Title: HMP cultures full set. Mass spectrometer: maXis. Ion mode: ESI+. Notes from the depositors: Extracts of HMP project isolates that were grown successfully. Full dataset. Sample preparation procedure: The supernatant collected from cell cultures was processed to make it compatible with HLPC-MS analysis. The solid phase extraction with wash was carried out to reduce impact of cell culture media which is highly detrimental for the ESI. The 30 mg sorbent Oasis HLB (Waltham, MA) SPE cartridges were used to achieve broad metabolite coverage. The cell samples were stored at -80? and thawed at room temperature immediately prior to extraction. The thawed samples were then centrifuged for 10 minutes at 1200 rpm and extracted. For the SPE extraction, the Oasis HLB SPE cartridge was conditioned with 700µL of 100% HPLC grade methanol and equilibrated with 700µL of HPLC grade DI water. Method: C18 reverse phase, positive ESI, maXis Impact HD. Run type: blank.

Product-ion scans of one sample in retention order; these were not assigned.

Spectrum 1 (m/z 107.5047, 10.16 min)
strong (above 40% of base peak): 85.9932 94.9992
medium (10-40%): 76.9889 77.9866 86.9902 88.9195 90.9343 93.0070 95.9957 98.0005
weak (below 10%): 87.0251 89.9814 104.0050 105.0012

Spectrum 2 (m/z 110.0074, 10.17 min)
strong (above 40% of base peak): 86.9915 95.9967
medium (10-40%): 105.0020
weak (below 10%): 77.9863 85.9949 94.9998 96.9968 99.0009 99.9347 106.0025 110.0084

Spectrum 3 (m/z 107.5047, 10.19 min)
strong (above 40% of base peak): 85.9930 94.9996
medium (10-40%): 86.9913 88.9203 90.8904 93.0088 95.9977 104.0016
weak (below 10%): 75.9391 76.9852 81.9872 84.9940 94.0690 98.9653 102.0390 105.9227 105.9982

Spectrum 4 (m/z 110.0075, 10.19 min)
strong (above 40% of base peak): 86.9917 95.9967
weak (below 10%): 77.9864 85.9947 94.9986 96.9966 98.9998 99.9365 105.0022

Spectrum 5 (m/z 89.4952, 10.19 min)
strong (above 40% of base peak): 86.9914
medium (10-40%): 85.9935
weak (below 10%): 77.9861

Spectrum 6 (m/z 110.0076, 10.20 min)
strong (above 40% of base peak): 86.9916 95.9970
weak (below 10%): 77.9867 85.9940 90.9354 95.0002 96.9964 99.0018 99.9342 105.0024 106.0022

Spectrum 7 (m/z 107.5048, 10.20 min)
strong (above 40% of base peak): 85.9933 94.9988
medium (10-40%): 86.9914 88.9196 88.9432 95.9961 96.0375
weak (below 10%): 76.9860

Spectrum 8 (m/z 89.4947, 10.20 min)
strong (above 40% of base peak): 86.9915
weak (below 10%): 77.9864 85.9928

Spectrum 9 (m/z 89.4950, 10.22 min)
strong (above 40% of base peak): 86.9919
weak (below 10%): 76.9872 77.9842 79.0046 85.9966 87.0749

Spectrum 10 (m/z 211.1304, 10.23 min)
strong (above 40% of base peak): 211.1297
medium (10-40%): 98.0475 143.9848 154.0630 183.1352
weak (below 10%): 86.0836 114.0780 125.9743 129.0924 131.9137 131.9640 139.0986 147.9311 149.9250 152.0584 153.0506 164.9809 169.9833 170.9851 171.9548 205.0400 205.9411

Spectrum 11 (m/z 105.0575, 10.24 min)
strong (above 40% of base peak): 105.0568
weak (below 10%): 85.9943 93.9401

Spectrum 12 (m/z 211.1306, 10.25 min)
strong (above 40% of base peak): 211.1319
medium (10-40%): 86.0845 183.1371
weak (below 10%): 84.9468 88.9548 91.0409 98.0524 113.9575 125.9737 136.0974 138.1177 141.0485 149.9228 154.0711 156.0641 168.9425 178.8799 178.9731 188.9057 188.9434 192.9005 198.9692

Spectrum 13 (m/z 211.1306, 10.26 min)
strong (above 40% of base peak): 211.1313
medium (10-40%): 84.9466 86.0855 147.9296 149.9273 152.1054 154.0670
weak (below 10%): 114.9321 125.9778 127.0726 131.9126 151.9219 153.0474 166.1089 168.9311 179.1109 187.9219 187.9445 196.1036 206.8607 206.8945 207.1190

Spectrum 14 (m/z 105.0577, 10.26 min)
strong (above 40% of base peak): 105.0569
medium (10-40%): 103.0444
weak (below 10%): 100.4996

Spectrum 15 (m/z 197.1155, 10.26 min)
strong (above 40% of base peak): 197.1147
medium (10-40%): 125.9548 191.9798
weak (below 10%): 98.0493 110.0625 117.9271 140.0573 141.1209 141.9364 154.0599 154.9530 156.0406 156.0582 156.0816 168.9727 169.1221 173.9626 173.9853 176.0040 181.0261 182.0166 190.9716

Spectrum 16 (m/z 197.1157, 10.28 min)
strong (above 40% of base peak): 197.1173
medium (10-40%): 83.9121 98.0448 110.0590 119.9402 134.0823 182.0665
weak (below 10%): 88.9214 103.9383 113.9514 115.9488 125.0827 125.9501 128.9383 135.0811 140.9433 142.9578 143.9142 154.9375 169.1168 174.9526 192.9713

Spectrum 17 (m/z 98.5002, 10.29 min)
strong (above 40% of base peak): 86.9920 95.9966
medium (10-40%): 85.9969
weak (below 10%): 79.0027 86.8925 87.0597 87.0876 90.9373 94.9966

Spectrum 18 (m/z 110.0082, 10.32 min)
strong (above 40% of base peak): 86.9921 95.9976
medium (10-40%): 105.0028
weak (below 10%): 77.9883 85.9951 87.9934 95.0002 96.9981 98.0019 98.9999 106.0018

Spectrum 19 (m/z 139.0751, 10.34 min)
strong (above 40% of base peak): 139.0768
medium (10-40%): 80.0376 88.9428 104.9342 106.9463 108.0564 111.0638 116.0140 121.0642 128.9392
weak (below 10%): 100.9375 114.9332 121.9383 136.9415

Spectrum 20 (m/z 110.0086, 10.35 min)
strong (above 40% of base peak): 86.9922 95.9976
weak (below 10%): 77.9865 82.9828 87.9921 94.9987 96.9993 99.0016 105.0042 106.0033

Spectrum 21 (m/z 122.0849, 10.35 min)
strong (above 40% of base peak): 105.0585
medium (10-40%): 106.0617 122.0839
weak (below 10%): 79.0302 79.0500 81.0135 90.9386 97.0201 97.9820 99.9342 103.0415 104.0697 108.9496 113.9503 117.9517

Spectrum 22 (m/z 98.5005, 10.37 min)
strong (above 40% of base peak): 86.9926 95.9975
medium (10-40%): 85.9949
weak (below 10%): 77.9862 82.9842

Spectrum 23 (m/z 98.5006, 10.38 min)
strong (above 40% of base peak): 86.9933 95.9989
weak (below 10%): 77.9875 82.9852 90.9367

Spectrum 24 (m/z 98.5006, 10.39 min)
strong (above 40% of base peak): 86.9926 95.9972
medium (10-40%): 90.9370 96.1059
weak (below 10%): 77.9864 94.0634

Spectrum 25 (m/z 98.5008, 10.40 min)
strong (above 40% of base peak): 86.9918 95.9969
weak (below 10%): 77.9918 86.0030 87.1072 90.9340 95.0063

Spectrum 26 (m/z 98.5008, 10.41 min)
strong (above 40% of base peak): 86.9916 95.9982
medium (10-40%): 77.9877
weak (below 10%): 85.9958 90.9368

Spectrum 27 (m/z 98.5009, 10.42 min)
strong (above 40% of base peak): 86.9929 95.9974
medium (10-40%): 90.9301 93.9995
weak (below 10%): 77.9873 95.0014

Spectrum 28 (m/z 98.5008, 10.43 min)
strong (above 40% of base peak): 86.9930 95.9991
medium (10-40%): 95.0047
weak (below 10%): 77.9883 95.0946 96.9993

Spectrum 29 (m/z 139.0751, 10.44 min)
strong (above 40% of base peak): 139.0774
medium (10-40%): 109.0236 109.9061 121.0653 127.0035
weak (below 10%): 88.9409 97.9784 98.9724 102.9373 110.0640

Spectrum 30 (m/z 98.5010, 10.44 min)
strong (above 40% of base peak): 86.9924 95.9985
medium (10-40%): 87.9931 90.9405

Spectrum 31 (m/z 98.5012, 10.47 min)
strong (above 40% of base peak): 86.9924 95.9999
medium (10-40%): 77.9870 90.9361
weak (below 10%): 83.0356

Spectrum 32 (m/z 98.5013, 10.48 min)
strong (above 40% of base peak): 86.9937 95.9979
medium (10-40%): 77.9873
weak (below 10%): 90.9344 95.9769 96.1146

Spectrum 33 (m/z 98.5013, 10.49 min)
strong (above 40% of base peak): 86.9932 95.9991
weak (below 10%): 77.9857 81.0596 85.9945 87.0781 87.9878 90.9338 92.9907

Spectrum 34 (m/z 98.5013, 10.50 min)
strong (above 40% of base peak): 86.9930 95.9986
weak (below 10%): 90.0918

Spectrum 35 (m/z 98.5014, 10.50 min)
strong (above 40% of base peak): 86.9928 96.0006
medium (10-40%): 90.9395
weak (below 10%): 88.0129 95.0247 97.0002

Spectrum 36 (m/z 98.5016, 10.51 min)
strong (above 40% of base peak): 86.9931 95.9986
medium (10-40%): 85.9956 90.9364
weak (below 10%): 87.0445 94.9955 96.9995

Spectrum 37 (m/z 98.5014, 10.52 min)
strong (above 40% of base peak): 86.9933 95.9993
medium (10-40%): 77.9860
weak (below 10%): 85.9964 88.0107 96.9968

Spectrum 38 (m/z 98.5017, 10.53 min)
strong (above 40% of base peak): 86.9930 95.9982
medium (10-40%): 96.9989
weak (below 10%): 77.9878 86.9083 87.0746 89.9324 90.9361 96.0506 96.0715

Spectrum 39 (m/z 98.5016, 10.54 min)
strong (above 40% of base peak): 86.9940 95.9985
weak (below 10%): 77.9885 79.9887 90.9385 95.9733 96.9994

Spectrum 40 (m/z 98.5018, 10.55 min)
strong (above 40% of base peak): 86.9939 95.9986
weak (below 10%): 85.9962 90.9364

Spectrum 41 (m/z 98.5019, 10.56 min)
strong (above 40% of base peak): 86.9939 95.9984
medium (10-40%): 77.9919 90.9388
weak (below 10%): 85.9970 87.9914 92.0023 94.9673

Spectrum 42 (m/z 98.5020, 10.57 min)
strong (above 40% of base peak): 86.9934 95.9996
weak (below 10%): 85.9978 90.9384

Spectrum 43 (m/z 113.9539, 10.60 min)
strong (above 40% of base peak): 90.9373 113.9528
medium (10-40%): 100.9315 108.9481
weak (below 10%): 74.9275

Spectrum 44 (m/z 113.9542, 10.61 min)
strong (above 40% of base peak): 90.9385 113.9538
medium (10-40%): 108.9490
weak (below 10%): 100.9328 100.9465 110.9974

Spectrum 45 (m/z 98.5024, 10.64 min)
strong (above 40% of base peak): 86.9940 95.9998
medium (10-40%): 77.9865 90.9349
weak (below 10%): 96.9962

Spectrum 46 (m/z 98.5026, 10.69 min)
strong (above 40% of base peak): 86.9932
medium (10-40%): 77.9880 95.9977
weak (below 10%): 90.9380 94.9989 96.0987

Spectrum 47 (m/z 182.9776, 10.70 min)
strong (above 40% of base peak): 141.9519 159.9628
medium (10-40%): 113.9546 177.9729
weak (below 10%): 80.0423 86.0541 90.9372 92.9374 97.9558 112.0525 125.9544 125.9785 130.9443 131.9669 134.9361 142.0519 148.9688 154.9616 160.9626 161.9351 178.9759 182.9781

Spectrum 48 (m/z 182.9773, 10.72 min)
strong (above 40% of base peak): 141.9518 159.9630
medium (10-40%): 90.9378 107.9418 108.9492 113.9548 131.9652 143.9648 148.9687 177.9751 179.9711
weak (below 10%): 87.9398 97.9586 99.9372 106.9331 123.1066 128.9872 133.9885 143.9490 149.9758 156.1322 161.9617

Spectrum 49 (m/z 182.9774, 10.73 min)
strong (above 40% of base peak): 141.9501 159.9614
medium (10-40%): 113.9553 131.9663 177.9730
weak (below 10%): 86.0861 89.9313 96.9633 102.9453 108.9506 112.9458 114.9523 121.9585 130.9561 132.9342 132.9627 133.9470 140.9427 148.9675 155.1092 165.0955 172.0302

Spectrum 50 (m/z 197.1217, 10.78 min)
strong (above 40% of base peak): 197.1223
medium (10-40%): 154.0640 174.9633
weak (below 10%): 98.0533 99.0435 110.0633 112.1042 117.9265 122.0154 123.0102 124.1051 141.1282 146.9489 154.9491 155.0633 158.9497 169.1297 192.9706 194.9799 195.1119

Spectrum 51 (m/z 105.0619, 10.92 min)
strong (above 40% of base peak): 105.0623
medium (10-40%): 79.0453 103.0461
weak (below 10%): 75.4928

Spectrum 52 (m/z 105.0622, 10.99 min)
strong (above 40% of base peak): 105.0622
medium (10-40%): 103.0460
weak (below 10%): 79.0451

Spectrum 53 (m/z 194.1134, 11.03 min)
strong (above 40% of base peak): 194.1129
medium (10-40%): 110.0645 135.0388 139.0526 162.0358
weak (below 10%): 91.0398 105.0641 109.0575 118.9337 140.9475 140.9883 142.0338 142.9608 148.9832 149.0665 151.9298 152.9625 155.0074 176.0201

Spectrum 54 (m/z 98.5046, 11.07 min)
strong (above 40% of base peak): 86.9954 96.0022

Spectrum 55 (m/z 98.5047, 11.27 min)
strong (above 40% of base peak): 86.9958 96.0015
medium (10-40%): 87.9976
weak (below 10%): 90.9411 92.1101

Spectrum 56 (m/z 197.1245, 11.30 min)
strong (above 40% of base peak): 197.1251
medium (10-40%): 169.1282 170.1339
weak (below 10%): 80.9412 127.0750 141.1335 141.9862 150.1130 153.0640 153.9467 154.0669 156.9536

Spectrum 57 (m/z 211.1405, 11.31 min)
strong (above 40% of base peak): 211.1396
medium (10-40%): 86.0869
weak (below 10%): 83.0010 87.0941 88.9001 98.0511 114.0842 128.0819 138.1210 139.9533 150.1242 154.0645 156.9705 165.0786 167.1493 168.1260 169.1149 182.1095 183.1163 184.1449 186.9081 208.9930

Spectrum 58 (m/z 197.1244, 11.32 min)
strong (above 40% of base peak): 197.1247
medium (10-40%): 124.1007 141.1347 154.0695
weak (below 10%): 84.9520 110.0661 126.9582 169.1319 169.9299 176.9850 178.0561 180.0539

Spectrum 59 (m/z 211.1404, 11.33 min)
strong (above 40% of base peak): 211.1420
medium (10-40%): 86.0888
weak (below 10%): 113.0663 114.0849 135.1096 138.1244 140.9879 147.9339 154.0652 155.0750 166.1100 167.1401 168.9399 170.0105 183.1451 185.1615 186.9286 192.0978 193.0044 195.8488 198.9090

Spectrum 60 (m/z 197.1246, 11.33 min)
strong (above 40% of base peak): 197.1251
medium (10-40%): 98.0551 100.0639 114.0683 141.1335 155.0370 165.0611
weak (below 10%): 129.0380 139.0672 153.8131 154.0645 154.8543 169.1301 172.9752
